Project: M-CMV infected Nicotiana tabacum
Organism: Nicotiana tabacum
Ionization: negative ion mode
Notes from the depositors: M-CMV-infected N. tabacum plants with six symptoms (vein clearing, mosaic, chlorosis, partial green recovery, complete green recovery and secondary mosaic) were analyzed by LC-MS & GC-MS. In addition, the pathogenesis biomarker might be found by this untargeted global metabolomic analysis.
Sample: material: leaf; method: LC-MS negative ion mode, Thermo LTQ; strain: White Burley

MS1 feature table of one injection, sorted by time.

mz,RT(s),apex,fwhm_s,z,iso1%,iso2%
395.1,41,3.6e3,2,-,-,-
528.1,41,3.3e3,2,-,-,-
398.0,41,3.3e3,2,-,-,-
358.2,41,3.1e3,5,-,-,-
445.2,41,3.1e3,2,-,-,-
403.0,41,2.9e3,8,-,-,-
388.1,41,2.3e3,4,-,-,-
547.0,41,2.2e3,4,-,-,-
687.9,41,2.1e3,2,-,-,-
436.1,41,1.8e3,5,-,-,-
599.1,41,1.7e3,7,-,-,-
151.2,42,5.5e3,4,-,-,-
148.2,42,4.9e3,4,-,-,-
397.0,42,4.6e3,3,-,-,-
111.0,42,4.4e3,11,-,-,-
113.1,42,3.8e3,3,-,-,-
116.2,42,3.6e3,3,-,-,-
241.1,42,3.0e3,8,-,-,-
265.1,42,2.2e3,2,-,-,-
613.9,42,2.0e3,7,-,-,-
257.2,42,2.0e3,4,-,-,-
606.1,42,1.7e3,4,-,-,-
691.0,42,1.5e3,5,-,-,-
835.1,42,1.0e3,5,-,-,-
273.0,42,3.7e3,4,-,-,-
228.1,42,3.7e3,4,-,-,-
435.0,42,2.8e3,4,-,-,-
491.1,42,2.8e3,6,-,-,-
321.1,42,2.8e3,9,-,-,-
428.0,42,2.7e3,3,-,-,-
476.0,42,2.6e3,2,-,-,-
389.0,42,2.5e3,3,-,-,-
590.2,42,2.4e3,5,-,-,-
469.0,42,2.3e3,4,-,-,-
150.1,42,2.3e3,9,-,-,-
182.2,42,2.1e3,4,-,-,-
646.1,42,1.8e3,3,-,-,-
498.1,42,1.8e3,4,-,-,-
312.2,42,1.7e3,3,-,-,-
607.1,42,1.6e3,3,-,-,-
571.3,42,1.5e3,3,-,-,-
451.1,42,1.4e3,5,-,-,-
644.3,42,1.3e3,6,-,-,-
736.5,42,1.3e3,4,-,-,-
610.9,42,1.3e3,7,-,-,-
768.4,42,1.2e3,3,-,-,-
170.2,43,2.4e3,4,-,-,-
340.1,43,2.3e3,7,-,-,-
427.0,43,2.0e3,5,-,-,-
426.1,43,1.9e3,3,-,-,-
400.9,43,1.9e3,5,-,-,-
484.3,43,1.7e3,6,-,-,-
197.0,43,1.7e3,9,-,-,-
450.0,43,1.1e3,3,-,-,-
337.1,43,4.0e3,3,-,-,-
518.4,43,1.5e3,6,-,-,-
464.0,43,1.5e3,3,-,-,-
252.0,43,1.2e3,8,-,-,-
623.1,43,1.0e3,5,-,-,-
734.8,43,9.8e2,5,-,-,-
256.8,43,3.0e3,7,-,-,-
153.1,43,2.3e3,5,-,-,-
418.1,43,1.8e3,5,-,-,-
757.5,43,1.3e3,3,-,-,-
766.4,43,1.3e3,2,-,-,-
516.2,43,1.3e3,3,-,-,-
468.0,43,1.3e3,4,-,-,-
621.0,43,1.1e3,6,-,-,-
719.7,43,1.1e3,5,-,-,-
510.1,43,1.1e3,5,-,-,-
593.2,43,9.7e2,3,-,-,-
658.9,43,9.6e2,4,-,-,-
239.0,44,2.4e3,8,-,-,-
190.2,44,1.8e3,6,-,-,-
536.1,44,1.7e3,6,-,-,-
372.0,44,1.6e3,3,-,-,-
483.1,44,1.4e3,5,-,-,-
481.9,44,1.4e3,5,-,-,-
549.1,44,1.4e3,5,-,-,-
733.5,44,1.3e3,3,-,-,-
257.8,44,1.1e3,3,-,-,-
646.9,44,1.1e3,5,-,-,-
238.0,44,1.0e3,4,-,-,-
196.2,44,1.0e3,7,-,-,-
647.9,44,9.3e2,5,-,-,-
671.1,44,9.2e2,3,-,-,-
649.9,44,8.9e2,3,-,-,-
664.7,44,7.9e2,4,-,-,-
189.1,44,5.4e3,3,-,-,-
299.0,44,4.8e3,4,-,-,-
271.0,44,2.0e3,7,-,-,-
344.8,44,1.9e3,5,-,-,-
278.1,44,1.9e3,7,-,-,-
300.1,44,1.9e3,6,-,-,-
445.9,44,1.7e3,3,-,-,-
200.2,44,1.6e3,7,-,-,-
546.0,44,1.5e3,4,-,-,-
492.0,44,1.4e3,4,-,-,-
494.1,44,1.2e3,7,-,-,-
495.1,44,1.2e3,7,-,-,-
634.1,44,1.1e3,3,-,-,-
592.3,44,1.1e3,5,-,-,-
554.9,44,1.1e3,3,-,-,-
577.0,44,1.1e3,2,-,-,-
620.1,44,1.0e3,4,-,-,-
711.1,44,6.8e2,5,-,-,-
177.0,45,3.4e3,14,-,-,-
290.0,45,2.4e3,3,-,-,-
218.1,45,2.3e3,8,-,-,-
172.1,45,2.2e3,6,-,-,-
314.0,45,1.4e3,6,-,-,-
490.9,45,1.3e3,2,-,-,-
295.0,45,1.2e3,6,-,-,-
645.1,45,1.2e3,4,-,-,-
360.6,45,4.1e3,5,-,-,-
437.1,45,3.9e3,3,-,-,-
461.1,45,3.0e3,10,-,-,-
300.9,45,2.9e3,7,-,-,-
334.4,45,2.1e3,2,-,-,-
438.1,45,1.8e3,8,-,-,-
156.4,45,1.6e3,4,-,-,-
591.0,45,1.5e3,3,-,-,-
345.0,45,1.5e3,5,-,-,-
499.0,45,1.5e3,5,-,-,-
374.4,45,1.4e3,3,-,-,-
675.1,45,1.2e3,3,-,-,-
527.1,45,1.1e3,3,-,-,-
414.2,45,1.1e3,7,-,-,-
662.0,45,1.1e3,5,-,-,-
640.1,45,1.0e3,3,-,-,-
515.8,45,1.0e3,4,-,-,-
375.5,45,1.0e3,3,-,-,-
587.2,45,9.1e2,6,-,-,-
632.1,45,6.0e2,3,-,-,-
274.9,46,3.2e3,5,-,-,-
240.1,46,2.4e3,4,-,-,-
297.0,46,2.0e3,8,-,-,-
448.9,46,1.1e3,3,-,-,-
428.3,46,1.1e3,4,-,-,-
651.9,46,1.0e3,5,-,-,-
595.2,46,9.7e2,2,-,-,-
798.4,46,5.9e2,5,-,-,-
159.2,46,5.1e3,3,-,-,-
220.0,46,2.4e3,4,-,-,-
296.1,46,1.4e3,6,-,-,-
306.1,46,1.0e3,5,-,-,-
490.1,46,5.7e2,2,-,-,-
203.0,47,4.1e3,5,-,-,-
570.2,47,6.6e2,4,-,-,-
144.2,47,4.5e3,3,-,-,-
384.0,47,1.8e3,2,-,-,-
86.1,48,5.5e3,3,-,-,-
432.6,48,8.9e2,2,-,-,-
204.1,48,4.3e3,3,-,-,-
329.2,48,7.0e2,4,-,-,-
530.0,49,1.5e3,2,-,-,-
496.2,49,1.4e3,3,-,-,-
361.0,49,1.3e3,3,-,-,-
520.2,49,8.1e2,4,-,-,-
464.4,49,8.1e2,2,-,-,-
565.0,49,6.3e2,4,-,-,-
422.1,49,3.8e3,3,-,-,-
525.3,49,2.1e3,4,-,-,-
440.1,49,1.7e3,3,-,-,-
487.3,49,1.7e3,2,1,51,-
515.1,49,1.6e3,3,-,-,-
723.6,49,1.2e3,5,-,-,-
729.1,49,1.2e3,2,-,-,-
500.8,49,1.1e3,3,-,-,-
527.3,49,8.5e2,3,-,-,-
565.9,49,7.5e2,3,-,-,-
400.4,49,7.0e2,3,-,-,-
571.2,49,6.4e2,3,-,-,-
550.2,49,6.3e2,3,-,-,-
483.0,49,6.2e2,3,-,-,-
529.1,49,5.9e2,2,-,-,-
560.6,49,5.3e2,3,-,-,-
705.2,50,4.1e3,2,1,65,-
377.2,50,3.9e3,2,-,-,-
478.7,50,3.7e3,3,1,31,-
418.8,50,3.7e3,2,-,-,-
436.9,50,3.3e3,3,-,-,-
743.1,50,3.0e3,2,1,55,-
420.9,50,2.7e3,3,-,-,-
759.2,50,1.9e3,2,-,-,-
496.6,50,1.8e3,2,-,-,-
409.0,50,1.8e3,2,-,-,-
480.8,50,1.6e3,2,-,-,-
745.2,50,1.6e3,1,-,-,-
476.9,50,1.2e3,3,-,-,-
728.3,50,8.6e2,3,-,-,-
410.2,50,8.1e2,3,-,-,-
562.7,50,7.8e2,3,-,-,-
723.2,50,7.3e2,4,-,-,-
396.3,50,7.2e2,2,-,-,-
234.1,50,2.5e3,2,-,-,-
524.3,50,7.6e2,2,-,-,-
106.1,51,2.1e3,3,-,-,-
360.0,51,7.8e2,6,-,-,-
206.2,51,6.2e2,4,-,-,-
